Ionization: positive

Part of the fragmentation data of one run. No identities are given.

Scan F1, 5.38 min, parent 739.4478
89.0583 251, 133.0916 150, 182.1285 120, 190.1250 131, 208.0485 138, 227.1269 165, 264.1426 112, 271.1669 157, 305.1592 116, 336.9565 131, 352.1717 123, 358.2093 138, 427.8448 123, 437.2567 127, 453.2817 116, 609.3915 153, 619.3650 123, 630.3723 120, 631.0538 131, 660.7055 109, 711.5089 112, 736.4090 243, 736.9791 127, 737.0859 161, 737.3987 165, 737.4395 217, 737.5062 999, 737.5842 127

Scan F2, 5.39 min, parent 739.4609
89.0601 209, 133.0874 68, 177.1053 179, 181.1233 74, 184.1176 89, 197.1893 120, 197.7864 83, 199.1156 70, 207.1066 70, 227.1289 81, 278.8375 107, 289.1791 94, 301.1896 63, 306.2484 72, 334.0354 72, 353.2161 81, 365.1440 92, 462.1477 70, 533.1523 63, 551.3151 72, 694.8398 107, 733.3808 68, 735.4565 96, 736.3170 92, 736.3894 89, 737.3931 175, 737.4993 981, 739.4566 999

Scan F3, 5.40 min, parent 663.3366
80.0578 87, 87.0441 82, 89.0590 209, 133.0833 108, 171.1075 82, 184.0700 79, 189.1244 106, 225.1539 79, 227.1322 113, 233.0655 79, 249.1098 118, 265.8366 84, 312.1871 84, 339.2499 91, 381.2322 111, 415.2404 111, 437.1866 82, 451.7458 79, 471.3023 91, 475.2184 188, 475.2757 101, 476.2205 91, 509.2977 96, 626.2886 96, 657.3618 79, 661.3069 106, 661.3924 193, 663.3377 999

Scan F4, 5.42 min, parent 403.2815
163.1493 41, 189.1129 38, 191.0839 50, 199.0911 47, 209.1382 65, 225.1101 54, 244.0950 50, 262.9991 49, 266.1344 41, 273.1599 47, 282.2619 40, 282.2800 81, 299.1548 41, 301.1797 43, 303.1627 65, 304.1224 79, 305.1676 45, 336.1993 49, 343.1703 41, 383.2380 81, 385.2178 45, 385.3475 40, 388.1649 54, 401.1791 67, 401.2275 67, 401.2838 265, 401.7461 61, 403.2814 999

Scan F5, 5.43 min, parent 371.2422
91.0528 62, 109.1011 106, 113.0987 130, 117.0512 54, 133.0634 57, 135.0805 65, 143.0768 83, 157.0686 52, 165.1230 67, 184.0677 62, 197.1668 62, 226.9215 75, 247.0798 65, 259.0804 101, 267.1721 70, 277.0044 70, 277.9992 83, 279.0167 57, 282.2790 78, 288.7018 65, 319.1131 57, 347.1248 73, 352.0621 83, 357.2258 73, 358.2207 70, 368.9573 60, 369.2934 96, 371.2459 999

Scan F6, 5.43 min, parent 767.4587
89.0620 60, 135.0793 54, 168.1071 59, 183.1119 52, 184.1214 72, 193.1177 57, 195.0345 59, 231.1594 64, 234.0858 54, 249.1712 57, 353.1855 54, 369.2326 60, 391.2263 55, 399.1937 57, 436.2941 54, 473.2919 70, 475.2722 54, 511.3186 57, 525.3501 57, 553.2603 65, 579.3572 103, 580.3524 81, 763.3917 65, 764.2490 54, 764.4661 59, 764.5381 91, 765.4470 275, 767.4525 999

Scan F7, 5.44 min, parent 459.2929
89.0620 36, 103.0745 29, 121.0983 34, 145.1101 34, 147.1081 39, 149.1007 45, 169.1070 27, 179.1462 33, 184.0725 33, 184.1370 34, 205.1187 32, 206.1513 48, 231.0500 29, 273.1472 31, 369.1371 37, 370.2290 39, 371.7220 32, 397.7384 33, 421.3354 45, 435.2215 34, 443.3269 42, 456.3414 74, 457.1078 47, 457.2409 31, 457.2827 60, 457.3178 177, 457.7595 36, 459.2943 999

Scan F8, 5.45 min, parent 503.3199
80.0524 46, 101.0624 36, 145.0563 40, 171.1079 41, 182.0425 37, 225.0993 254, 226.1026 53, 240.2756 41, 257.1900 41, 264.2032 43, 279.1143 43, 287.1587 74, 313.1656 50, 319.1953 47, 350.3159 723, 351.2657 49, 351.3236 106, 378.9597 53, 379.1670 63, 391.0469 37, 402.2690 41, 442.9860 40, 444.9963 49, 463.2725 41, 479.5750 41, 486.3302 46, 501.3254 217, 503.3231 999

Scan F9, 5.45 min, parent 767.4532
103.0437 36, 133.0869 48, 169.1218 37, 173.1058 52, 177.1118 50, 189.1105 50, 195.1196 36, 207.1222 38, 223.1429 48, 227.1274 86, 246.1465 38, 283.0191 43, 385.2256 47, 401.2599 44, 427.2833 37, 436.9403 44, 437.2128 58, 511.3351 44, 579.3538 84, 580.3553 91, 644.3337 44, 662.3814 42, 698.0720 44, 750.4658 43, 763.4256 44, 765.4256 145, 765.4915 84, 767.4539 999

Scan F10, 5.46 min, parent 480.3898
123.1167 44, 133.0878 49, 166.1101 44, 199.1700 203, 200.0984 65, 219.1342 62, 227.0921 51, 240.2660 70, 241.2649 65, 281.2931 162, 285.1487 46, 315.1003 52, 350.3185 701, 351.3225 225, 353.1423 51, 361.1775 57, 364.3762 63, 369.1377 46, 387.1548 106, 405.1746 55, 407.1515 44, 423.1779 48, 444.2798 46, 465.3924 60, 478.2849 73, 478.4043 319, 478.6954 67, 480.3931 999

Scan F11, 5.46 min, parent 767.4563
102.0654 55, 119.1026 69, 123.1220 41, 124.0751 41, 133.0847 80, 161.0934 48, 232.1730 42, 239.1556 48, 261.0698 53, 293.2117 48, 298.1725 59, 317.1909 41, 333.1921 46, 380.1399 51, 403.2818 43, 437.2235 43, 452.1493 41, 455.2302 41, 457.2587 42, 579.3530 94, 593.2936 41, 731.4506 62, 763.4284 64, 764.4535 60, 765.3724 45, 765.4393 177, 765.5410 72, 767.4580 999

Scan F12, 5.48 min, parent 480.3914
87.0947 62, 89.0587 77, 95.0876 42, 109.0983 44, 113.0713 62, 115.0741 46, 147.1191 46, 153.0952 40, 199.1710 189, 200.1091 57, 238.9845 47, 240.2702 122, 282.2953 45, 306.1425 46, 324.7209 46, 337.2790 51, 349.1469 41, 350.3133 467, 351.3249 136, 368.3211 55, 405.1606 54, 431.1959 44, 477.3315 52, 478.2771 78, 478.3077 56, 478.4078 189, 478.7756 46, 480.3902 999
